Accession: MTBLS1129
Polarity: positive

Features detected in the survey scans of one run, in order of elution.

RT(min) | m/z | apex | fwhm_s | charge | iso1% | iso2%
7.05 | 315.650 | 3.2e3 | 4 | 2 | 43 | -
7.05 | 626.309 | 3.2e3 | 2 | 1 | 31 | -
7.05 | 646.279 | 2.9e3 | 3 | 1 | 52 | 31
7.06 | 543.345 | 6.2e3 | 3 | 2 | 63 | -
7.06 | 752.523 | 3.9e3 | 9 | - | - | -
7.06 | 294.185 | 3.3e3 | 3 | - | - | -
7.06 | 311.165 | 2.7e3 | 4 | - | - | -
7.06 | 283.175 | 2.6e3 | 5 | - | - | -
7.06 | 630.301 | 2.1e3 | 4 | - | - | -
7.06 | 517.370 | 1.1e4 | 3 | 1 | 24 | -
7.06 | 291.685 | 2.1e3 | 3 | - | - | -
7.07 | 735.416 | 6.9e3 | 3 | 1 | 45 | -
7.07 | 495.389 | 2.8e3 | 3 | - | - | -
7.08 | 125.083 | 6.4e3 | 5 | - | - | -
7.08 | 451.361 | 4.5e3 | 3 | - | - | -
7.09 | 217.104 | 5.5e3 | 4 | - | - | -
7.09 | 396.382 | 3.4e3 | 3 | - | - | -
7.09 | 354.286 | 3.1e3 | 17 | - | - | -
7.09 | 475.280 | 2.7e3 | 7 | - | - | -
7.09 | 197.916 | 2.5e3 | 56 | - | - | -
7.10 | 424.363 | 8.9e3 | 3 | 1 | 24 | -
7.10 | 407.335 | 8.9e3 | 3 | - | - | -
7.10 | 430.319 | 4.4e3 | 3 | - | - | -
7.10 | 124.959 | 2.8e3 | 22 | - | - | -
7.10 | 471.331 | 2.6e3 | 15 | - | - | -
7.10 | 713.445 | 2.4e3 | 39 | 1 | 36 | -
7.10 | 412.778 | 2.3e3 | 33 | - | - | -
7.10 | 236.999 | 2.0e3 | 4 | - | - | -
7.10 | 339.288 | 3.7e3 | 27 | 1 | 26 | -
7.10 | 124.963 | 2.7e3 | 2 | - | - | -
7.10 | 452.388 | 2.6e3 | 2 | - | - | -
7.11 | 450.291 | 4.5e3 | 16 | - | - | -
7.11 | 372.273 | 3.6e3 | 31 | - | - | -
7.11 | 239.966 | 3.3e3 | 3 | - | - | -
7.11 | 408.360 | 2.6e3 | 3 | - | - | -
7.11 | 163.099 | 2.2e3 | 8 | - | - | -
7.11 | 575.501 | 2.1e3 | 15 | - | - | -
7.11 | 363.311 | 7.2e3 | 3 | 1 | 28 | -
7.11 | 427.307 | 3.4e3 | 8 | - | - | -
7.11 | 117.959 | 2.9e3 | 151 | - | - | -
7.11 | 282.903 | 2.1e3 | 13 | - | - | -
7.12 | 341.265 | 1.1e4 | 3 | 1 | 18 | -
7.12 | 225.911 | 9.5e3 | 64 | - | - | -
7.13 | 297.240 | 4.8e3 | 4 | 1 | 18 | -
7.13 | 166.105 | 2.7e3 | 4 | - | - | -
7.13 | 398.760 | 2.7e3 | 12 | - | - | -
7.13 | 399.770 | 5.9e3 | 66 | 2 | 43 | -
7.13 | 724.530 | 3.8e3 | 6 | - | - | -
7.13 | 530.319 | 2.2e3 | 4 | - | - | -
7.14 | 229.142 | 4.2e3 | 5 | - | - | -
7.14 | 359.241 | 2.9e3 | 35 | - | - | -
7.14 | 273.917 | 2.7e3 | 4 | - | - | -
7.15 | 362.239 | 3.4e3 | 11 | - | - | -
7.15 | 450.301 | 5.3e3 | 4 | - | - | -
7.15 | 294.671 | 4.1e3 | 3 | 2 | 39 | -
7.15 | 410.758 | 2.3e3 | 4 | - | - | -
7.16 | 572.368 | 4.1e3 | 4 | 1 | 28 | -
7.16 | 371.265 | 8.4e3 | 55 | - | - | -
7.16 | 111.019 | 2.1e3 | 14 | - | - | -
7.16 | 560.409 | 2.0e3 | 8 | - | - | -
7.17 | 239.969 | 3.3e3 | 6 | - | - | -
7.17 | 445.337 | 2.7e3 | 2 | - | - | -
7.18 | 398.768 | 2.6e3 | 3 | - | - | -
7.18 | 82.014 | 2.4e3 | 3 | - | - | -
7.18 | 507.272 | 2.3e3 | 2 | - | - | -
7.18 | 504.344 | 2.2e3 | 4 | - | - | -
7.18 | 502.331 | 2.1e3 | 6 | - | - | -
7.19 | 706.525 | 3.8e3 | 4 | 1 | 47 | -
7.19 | 400.276 | 3.4e3 | 3 | - | - | -
7.19 | 236.073 | 2.3e3 | 2 | - | - | -
7.19 | 371.763 | 3.3e3 | 4 | - | - | -
7.19 | 575.498 | 2.2e3 | 6 | - | - | -
7.20 | 166.101 | 3.0e3 | 4 | - | - | -
7.20 | 709.491 | 3.4e3 | 27 | - | - | -
7.21 | 341.178 | 1.3e4 | 3 | 1 | 18 | -
7.21 | 285.221 | 3.2e3 | 3 | - | - | -
7.21 | 762.602 | 2.5e3 | 4 | - | - | -
7.21 | 218.148 | 2.1e3 | 3 | - | - | -
7.21 | 359.149 | 3.5e3 | 1 | 1 | 31 | -
7.21 | 354.288 | 3.3e3 | 3 | - | - | -
7.21 | 325.198 | 2.2e3 | 3 | - | - | -
7.21 | 82.018 | 2.0e3 | 3 | - | - | -
7.22 | 271.616 | 3.3e3 | 4 | - | - | -
7.22 | 485.303 | 8.7e3 | 3 | 2 | 58 | -
7.22 | 526.313 | 7.1e3 | 9 | - | - | -
7.22 | 550.281 | 6.2e3 | 3 | 1 | 43 | -
7.22 | 466.832 | 5.3e3 | 2 | - | - | -
7.22 | 727.563 | 4.4e3 | 4 | 1 | 32 | -
7.22 | 567.271 | 4.2e3 | 3 | - | - | -
7.22 | 300.288 | 4.0e3 | 3 | 1 | 22 | -
7.22 | 735.416 | 3.9e3 | 3 | 1 | 37 | -
7.22 | 392.289 | 3.8e3 | 4 | - | - | -
7.22 | 265.166 | 3.3e3 | 3 | - | - | -
7.22 | 124.959 | 2.7e3 | 12 | - | - | -
7.22 | 383.278 | 2.7e3 | 18 | - | - | -
7.22 | 802.532 | 2.5e3 | 3 | - | - | -
7.22 | 244.654 | 2.1e3 | 3 | - | - | -
7.22 | 189.113 | 2.1e3 | 14 | - | - | -
7.23 | 510.293 | 1.3e4 | 2 | 1 | 23 | -
7.23 | 522.248 | 1.1e4 | 3 | 1 | 30 | 46
7.23 | 484.251 | 7.9e3 | 3 | - | - | -
7.23 | 445.269 | 7.5e3 | 3 | 1 | 24 | -
7.23 | 388.393 | 5.7e3 | 3 | 1 | 34 | -
7.23 | 534.305 | 5.0e3 | 3 | 1 | 38 | 25
7.23 | 312.327 | 4.8e3 | 3 | 1 | 24 | -
7.23 | 502.263 | 4.6e3 | 3 | 1 | 21 | -
7.23 | 448.315 | 4.5e3 | 3 | - | - | -
7.23 | 572.261 | 4.4e3 | 3 | - | - | -
7.23 | 753.526 | 3.4e3 | 3 | 1 | 69 | -
7.23 | 463.260 | 3.1e3 | 7 | - | - | -
7.23 | 766.565 | 2.7e3 | 4 | - | - | -
7.23 | 829.547 | 2.5e3 | 4 | 1 | 48 | -
7.23 | 779.535 | 2.4e3 | 5 | - | - | -
7.23 | 477.314 | 2.4e3 | 3 | 2 | 45 | -
7.23 | 604.425 | 2.3e3 | 3 | 1 | 42 | -
7.23 | 294.616 | 2.2e3 | 3 | - | - | -
7.23 | 479.241 | 2.1e3 | 3 | - | - | -
7.24 | 753.520 | 2.8e3 | 7 | - | - | -
7.24 | 384.302 | 2.0e3 | 7 | - | - | -
7.24 | 530.359 | 3.0e3 | 3 | - | - | -
7.24 | 833.587 | 2.8e3 | 12 | - | - | -
7.24 | 867.534 | 2.6e3 | 4 | - | - | -
7.24 | 274.673 | 2.0e3 | 4 | - | - | -
7.25 | 508.374 | 1.1e4 | 3 | 1 | 23 | -
7.25 | 733.401 | 3.7e3 | 3 | 1 | 46 | -
7.25 | 341.305 | 2.2e3 | 8 | - | - | -
7.25 | 510.391 | 1.2e4 | 3 | 1 | 25 | -
7.25 | 166.106 | 2.8e3 | 3 | - | - | -
7.26 | 456.403 | 8.6e3 | 3 | 1 | 24 | -
7.26 | 374.299 | 2.8e3 | 5 | - | - | -
7.27 | 445.121 | 3.4e3 | 3 | 1 | 45 | -
7.27 | 374.303 | 2.5e3 | 3 | - | - | -
7.27 | 239.962 | 2.2e3 | 2 | - | - | -
7.27 | 282.277 | 3.0e3 | 3 | - | - | -
7.28 | 722.506 | 2.1e3 | 17 | - | - | -
7.28 | 317.177 | 8.8e3 | 3 | 1 | 18 | -
7.28 | 744.572 | 3.5e3 | 2 | - | - | -
7.28 | 482.417 | 3.5e3 | 5 | - | - | -
7.28 | 614.478 | 2.1e3 | 5 | - | - | -
7.29 | 317.181 | 7.8e3 | 2 | 1 | 20 | -
7.29 | 335.149 | 4.7e3 | 3 | 1 | 23 | -
7.29 | 354.288 | 3.3e3 | 2 | - | - | -
7.29 | 362.237 | 3.1e3 | 5 | - | - | -
7.29 | 301.199 | 2.0e3 | 1 | - | - | -
7.29 | 744.589 | 3.4e3 | 7 | - | - | -
7.29 | 400.305 | 2.7e3 | 7 | - | - | -
7.30 | 371.765 | 3.8e3 | 26 | - | - | -
7.30 | 601.510 | 2.4e3 | 3 | - | - | -
7.30 | 232.890 | 2.1e3 | 4 | - | - | -
7.30 | 266.935 | 2.3e3 | 3 | - | - | -
7.31 | 751.411 | 7.8e3 | 3 | - | - | -
7.32 | 437.188 | 3.6e3 | 4 | - | - | -
7.32 | 354.283 | 3.4e3 | 6 | - | - | -
7.32 | 239.969 | 2.3e3 | 2 | - | - | -
7.32 | 744.576 | 3.9e3 | 2 | - | - | -
7.32 | 377.265 | 3.4e3 | 3 | 1 | 24 | -
7.32 | 359.238 | 2.8e3 | 7 | - | - | -
7.32 | 398.761 | 2.7e3 | 26 | - | - | -
7.33 | 337.272 | 4.1e3 | 4 | - | - | -
7.33 | 263.237 | 3.9e3 | 3 | - | - | -
7.33 | 382.440 | 5.6e3 | 3 | 1 | 28 | -
7.33 | 450.293 | 5.1e3 | 10 | - | - | -
7.33 | 377.269 | 3.9e3 | 3 | 1 | 21 | -
7.33 | 439.235 | 2.9e3 | 3 | - | - | -
7.33 | 335.154 | 2.0e3 | 3 | - | - | -
7.34 | 731.540 | 3.9e3 | 12 | - | - | -
7.34 | 746.571 | 3.7e3 | 4 | - | - | -
7.34 | 516.390 | 2.9e3 | 2 | - | - | -
7.34 | 383.204 | 2.6e3 | 4 | - | - | -
7.34 | 163.098 | 2.4e3 | 17 | - | - | -
7.35 | 478.327 | 5.4e3 | 32 | - | - | -
7.35 | 311.254 | 2.5e3 | 8 | - | - | -
7.35 | 604.535 | 2.5e3 | 23 | - | - | -
7.35 | 575.505 | 2.4e3 | 12 | - | - | -
7.36 | 702.535 | 4.1e3 | 3 | - | - | -
7.36 | 733.403 | 2.8e3 | 3 | 1 | 45 | -
7.36 | 407.270 | 2.2e3 | 5 | - | - | -
7.36 | 184.985 | 8.8e3 | 62 | - | - | -
7.36 | 516.383 | 2.9e3 | 3 | - | - | -
7.36 | 410.763 | 2.8e3 | 47 | - | - | -
7.36 | 247.167 | 2.1e3 | 7 | - | - | -
7.37 | 326.304 | 3.4e3 | 4 | - | - | -
7.37 | 362.237 | 3.2e3 | 14 | - | - | -
7.37 | 762.586 | 3.2e3 | 9 | - | - | -
7.37 | 344.257 | 2.0e3 | 3 | - | - | -
7.38 | 229.142 | 4.5e3 | 8 | - | - | -
7.38 | 578.416 | 2.2e3 | 24 | - | - | -
7.38 | 273.914 | 2.0e3 | 5 | - | - | -
7.38 | 658.510 | 5.1e3 | 3 | 1 | 41 | -
7.38 | 709.491 | 3.3e3 | 7 | - | - | -
7.38 | 504.344 | 2.3e3 | 6 | - | - | -
7.38 | 266.935 | 2.2e3 | 8 | - | - | -
7.38 | 365.132 | 2.0e3 | 4 | - | - | -
7.39 | 217.104 | 6.7e3 | 14 | - | - | -
7.39 | 201.975 | 3.1e3 | 92 | - | - | -
7.39 | 626.392 | 2.5e3 | 19 | - | - | -
7.39 | 182.962 | 4.2e3 | 90 | - | - | -
7.39 | 753.533 | 2.4e3 | 4 | - | - | -
7.39 | 718.559 | 2.0e3 | 3 | - | - | -
7.40 | 665.467 | 6.0e3 | 27 | - | - | -
